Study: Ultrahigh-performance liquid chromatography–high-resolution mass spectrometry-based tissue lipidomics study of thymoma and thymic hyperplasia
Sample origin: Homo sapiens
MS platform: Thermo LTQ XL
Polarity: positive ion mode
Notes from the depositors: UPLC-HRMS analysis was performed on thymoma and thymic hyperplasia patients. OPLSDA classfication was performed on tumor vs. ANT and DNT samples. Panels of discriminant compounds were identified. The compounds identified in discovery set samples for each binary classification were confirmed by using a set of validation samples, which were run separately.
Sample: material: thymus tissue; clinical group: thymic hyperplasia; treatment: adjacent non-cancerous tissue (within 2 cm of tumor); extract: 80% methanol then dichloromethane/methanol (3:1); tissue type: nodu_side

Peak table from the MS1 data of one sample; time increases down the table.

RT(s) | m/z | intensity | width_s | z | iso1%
72 | 147.113 | 1.0e5 | 7 | - | -
72 | 863.795 | 9.2e4 | 7 | 2 | 145
72 | 928.773 | 7.2e4 | 8 | 1 | 49
72 | 168.596 | 6.7e4 | 8 | 2 | 30
72 | 320.235 | 6.5e4 | 9 | 1 | 17
72 | 582.523 | 4.3e4 | 7 | 2 | 93
72 | 912.796 | 4.2e4 | 9 | 1 | 81
72 | 715.169 | 3.5e4 | 5 | 2 | 110
72 | 198.077 | 2.9e4 | 6 | - | -
72 | 679.519 | 2.5e4 | 8 | 1 | 43
72 | 855.809 | 2.5e4 | 5 | 2 | 91
72 | 574.534 | 2.5e4 | 6 | - | -
72 | 199.953 | 2.3e4 | 14 | - | -
72 | 140.890 | 1.8e4 | 10 | - | -
72 | 412.378 | 1.6e4 | 29 | - | -
72 | 441.888 | 1.5e4 | 6 | 2 | 45
72 | 429.454 | 1.3e4 | 11 | - | -
73 | 917.784 | 7.1e4 | 6 | 1 | 49
73 | 563.571 | 5.1e4 | 9 | 1 | 42
73 | 408.308 | 3.3e4 | 11 | 1 | 29
73 | 549.408 | 3.1e4 | 8 | 1 | 37
73 | 282.296 | 1.8e4 | 9 | - | -
73 | 963.639 | 1.7e4 | 6 | 1 | 55
73 | 282.256 | 1.6e4 | 14 | - | -
73 | 563.484 | 1.6e4 | 9 | 1 | 44
73 | 683.046 | 1.4e4 | 4 | - | -
73 | 563.625 | 1.3e4 | 8 | - | -
73 | 282.306 | 1.3e4 | 10 | - | -
73 | 228.196 | 9.5e4 | 12 | - | -
73 | 244.191 | 7.3e4 | 8 | - | -
73 | 688.368 | 4.8e4 | 7 | 1 | 46
73 | 344.262 | 4.7e4 | 5 | 1 | 18
73 | 564.534 | 2.5e4 | 11 | - | -
73 | 1005.685 | 1.8e4 | 7 | 1 | 59
73 | 813.498 | 1.5e4 | 8 | 1 | 40
73 | 716.675 | 1.3e4 | 5 | - | -
73 | 386.326 | 1.2e4 | 9 | - | -
73 | 767.684 | 1.2e4 | 15 | 1 | 67
73 | 914.756 | 1.2e4 | 5 | - | -
73 | 283.289 | 1.1e4 | 11 | - | -
74 | 199.955 | 2.0e4 | 7 | - | -
74 | 364.342 | 1.5e4 | 7 | - | -
74 | 367.235 | 1.4e4 | 15 | - | -
74 | 301.312 | 1.1e4 | 12 | - | -
75 | 565.403 | 9.0e4 | 7 | 1 | 36
75 | 282.294 | 2.5e4 | 15 | - | -
75 | 458.305 | 2.4e4 | 20 | - | -
75 | 282.302 | 1.3e4 | 8 | - | -
77 | 546.436 | 4.7e4 | 7 | 1 | 22
77 | 589.565 | 3.5e4 | 9 | 1 | 42
77 | 282.264 | 2.4e4 | 10 | 1 | 21
77 | 198.080 | 2.1e4 | 7 | - | -
78 | 296.295 | 4.4e4 | 7 | 1 | 14
78 | 282.295 | 2.2e4 | 11 | - | -
79 | 308.295 | 3.8e4 | 9 | - | -
79 | 444.362 | 1.4e4 | 16 | - | -
79 | 551.550 | 1.2e4 | 5 | - | -
80 | 472.356 | 1.2e4 | 8 | - | -
81 | 764.548 | 6.8e4 | 11 | 1 | 46
81 | 510.390 | 1.6e4 | 12 | 1 | 38
81 | 791.560 | 1.5e4 | 6 | 2 | 48
83 | 747.532 | 1.8e4 | 8 | 2 | 54
83 | 334.310 | 1.3e4 | 11 | - | -
83 | 558.425 | 1.2e4 | 8 | - | -
84 | 409.331 | 8.2e4 | 6 | 1 | 16
84 | 426.357 | 1.2e4 | 7 | - | -
86 | 725.519 | 1.6e4 | 9 | 2 | 86
88 | 716.400 | 3.2e4 | 8 | 1 | 47
88 | 681.494 | 2.6e4 | 8 | 2 | 48
88 | 703.506 | 2.6e4 | 6 | 2 | 79
89 | 744.430 | 1.2e4 | 6 | 1 | 36
90 | 659.480 | 3.0e4 | 7 | 2 | 62
92 | 637.467 | 2.7e4 | 6 | 2 | 63
94 | 615.454 | 2.2e4 | 7 | 2 | 61
95 | 512.393 | 3.0e4 | 7 | 1 | 24
95 | 621.629 | 1.3e4 | 5 | - | -
96 | 549.408 | 2.2e4 | 9 | 1 | 33
96 | 306.277 | 1.9e4 | 7 | - | -
96 | 198.080 | 1.2e4 | 12 | - | -
97 | 301.322 | 6.4e4 | 8 | 1 | 9
97 | 368.247 | 1.3e4 | 8 | - | -
98 | 332.293 | 1.0e5 | 8 | 1 | 15
98 | 105.042 | 2.6e4 | 7 | - | -
99 | 647.644 | 3.9e4 | 17 | 1 | 36
99 | 641.594 | 2.3e4 | 6 | 1 | 34
99 | 394.262 | 2.3e4 | 15 | 1 | 19
99 | 638.335 | 1.2e4 | 7 | 1 | 43
100 | 198.081 | 1.3e4 | 22 | - | -
101 | 310.304 | 1.6e4 | 10 | - | -
101 | 619.631 | 1.4e4 | 9 | - | -
101 | 310.319 | 1.3e4 | 16 | - | -
101 | 571.428 | 1.3e4 | 9 | 2 | 60
102 | 413.265 | 1.8e4 | 10 | 1 | 20
103 | 436.341 | 2.1e4 | 8 | - | -
104 | 456.441 | 1.1e5 | 7 | 1 | 15
104 | 456.368 | 7.0e4 | 7 | 1 | 15
106 | 336.326 | 7.9e4 | 7 | 1 | 14
106 | 645.628 | 3.3e4 | 8 | 1 | 35
106 | 122.096 | 2.5e4 | 203 | - | -
107 | 388.342 | 1.1e5 | 7 | 1 | 15
107 | 336.312 | 2.4e4 | 7 | 1 | 12
107 | 393.296 | 1.6e4 | 8 | 1 | 23
108 | 416.373 | 2.0e4 | 16 | 1 | 22
109 | 490.424 | 1.2e4 | 11 | 1 | 38
110 | 142.026 | 8.3e4 | 88 | - | -
112 | 186.044 | 1.1e5 | 34 | - | -
112 | 736.516 | 2.3e4 | 10 | 1 | 44
112 | 512.393 | 2.2e4 | 8 | 1 | 25
113 | 479.372 | 3.9e4 | 7 | 1 | 20
114 | 368.425 | 3.7e4 | 9 | 1 | 18
118 | 170.066 | 4.8e4 | 239 | - | -
121 | 151.035 | 2.2e4 | 98 | - | -
122 | 934.639 | 2.1e4 | 9 | 1 | 70
123 | 431.178 | 5.6e4 | 6 | 1 | 12
124 | 111.091 | 2.5e4 | 194 | - | -
131 | 542.431 | 9.7e4 | 9 | 1 | 21
131 | 125.986 | 5.0e4 | 167 | - | -
132 | 177.034 | 1.0e5 | 57 | - | -
133 | 610.430 | 1.4e4 | 6 | 1 | 33
134 | 435.346 | 2.0e4 | 7 | - | -
136 | 123.055 | 7.1e4 | 255 | - | -
138 | 104.070 | 1.5e4 | 182 | - | -
139 | 130.159 | 3.2e4 | 170 | - | -
141 | 184.073 | 9.8e4 | 42 | - | -
142 | 177.034 | 1.0e5 | 8 | - | -
143 | 410.318 | 2.1e4 | 9 | 1 | 24
145 | 184.074 | 1.0e5 | 121 | - | -
145 | 125.107 | 3.0e4 | 167 | - | -
145 | 115.123 | 1.8e4 | 38 | - | -
146 | 488.394 | 6.4e4 | 7 | 1 | 14
146 | 516.425 | 5.1e4 | 9 | 1 | 18
150 | 177.034 | 9.8e4 | 19 | - | -
150 | 464.372 | 1.6e4 | 17 | - | -
156 | 419.315 | 4.1e4 | 9 | 1 | 14
157 | 312.326 | 7.4e4 | 8 | 1 | 12
158 | 407.332 | 2.4e4 | 16 | - | -
158 | 360.323 | 2.3e4 | 8 | 1 | 16
158 | 647.644 | 2.0e4 | 14 | 1 | 40
159 | 422.293 | 1.6e4 | 8 | 1 | 26
160 | 398.344 | 1.1e4 | 7 | - | -
161 | 484.472 | 7.8e4 | 19 | 1 | 20
161 | 407.351 | 1.5e4 | 8 | 1 | 16
169 | 177.034 | 1.0e5 | 40 | - | -
169 | 142.026 | 7.7e4 | 111 | - | -
172 | 383.399 | 1.4e4 | 29 | - | -
173 | 642.436 | 6.7e4 | 8 | 1 | 29
173 | 670.467 | 3.8e4 | 12 | 1 | 36
174 | 121.122 | 9.1e4 | 14 | - | -
179 | 174.160 | 9.3e4 | 136 | - | -
183 | 434.375 | 4.2e4 | 10 | 1 | 17
184 | 415.357 | 9.1e4 | 8 | 1 | 16
185 | 433.367 | 3.0e4 | 10 | 1 | 12
185 | 536.502 | 1.3e4 | 12 | 1 | 27
190 | 647.511 | 2.1e4 | 12 | 1 | 30
192 | 186.044 | 1.1e5 | 48 | - | -
193 | 570.442 | 2.7e4 | 13 | 1 | 35
196 | 120.044 | 1.2e4 | 115 | - | -
196 | 384.335 | 1.1e4 | 10 | - | -
200 | 673.528 | 5.4e4 | 11 | 1 | 27
202 | 187.126 | 1.4e4 | 155 | - | -
204 | 250.956 | 3.4e4 | 164 | - | -
205 | 174.160 | 8.9e4 | 17 | - | -
206 | 144.102 | 1.1e4 | 48 | - | -
208 | 121.122 | 1.0e5 | 23 | - | -
212 | 113.107 | 2.7e4 | 184 | - | -
217 | 121.122 | 1.0e5 | 7 | - | -
217 | 109.076 | 1.1e4 | 145 | - | -
218 | 103.123 | 3.9e4 | 150 | - | -
220 | 238.144 | 4.5e4 | 203 | - | -
220 | 116.143 | 4.2e4 | 149 | - | -
221 | 186.044 | 9.8e4 | 107 | - | -
227 | 171.149 | 7.4e4 | 228 | - | -
228 | 174.160 | 9.1e4 | 90 | - | -
228 | 384.336 | 1.2e4 | 25 | 1 | 31
230 | 448.391 | 9.5e4 | 8 | 1 | 15
231 | 469.365 | 3.2e4 | 9 | 1 | 24
231 | 492.440 | 2.0e4 | 11 | 1 | 26
231 | 915.739 | 1.8e4 | 7 | 1 | 57
232 | 121.122 | 1.1e5 | 10 | - | -
232 | 447.383 | 3.8e4 | 7 | - | -
233 | 556.529 | 4.6e4 | 7 | 1 | 32
236 | 446.370 | 1.6e4 | 15 | - | -
237 | 453.333 | 4.6e4 | 7 | 1 | 21
237 | 451.377 | 1.6e4 | 8 | - | -
238 | 661.527 | 1.7e4 | 12 | 1 | 42
241 | 445.368 | 9.6e4 | 14 | - | -
241 | 384.337 | 1.5e4 | 18 | - | -
243 | 812.542 | 1.6e4 | 24 | 1 | 45
244 | 828.552 | 1.6e4 | 10 | 1 | 54
249 | 719.568 | 1.2e4 | 16 | - | -
250 | 358.368 | 3.2e4 | 95 | - | -
250 | 728.522 | 2.7e4 | 24 | 1 | 39
251 | 436.341 | 2.5e4 | 110 | - | -
252 | 608.464 | 1.3e4 | 11 | - | -
255 | 457.436 | 2.3e4 | 50 | - | -
256 | 462.146 | 1.0e5 | 8 | 1 | 14
256 | 538.519 | 9.5e4 | 8 | 1 | 21
260 | 138.055 | 7.4e4 | 251 | - | -
263 | 698.498 | 2.9e4 | 10 | 1 | 42
263 | 900.558 | 2.4e4 | 17 | 1 | 56
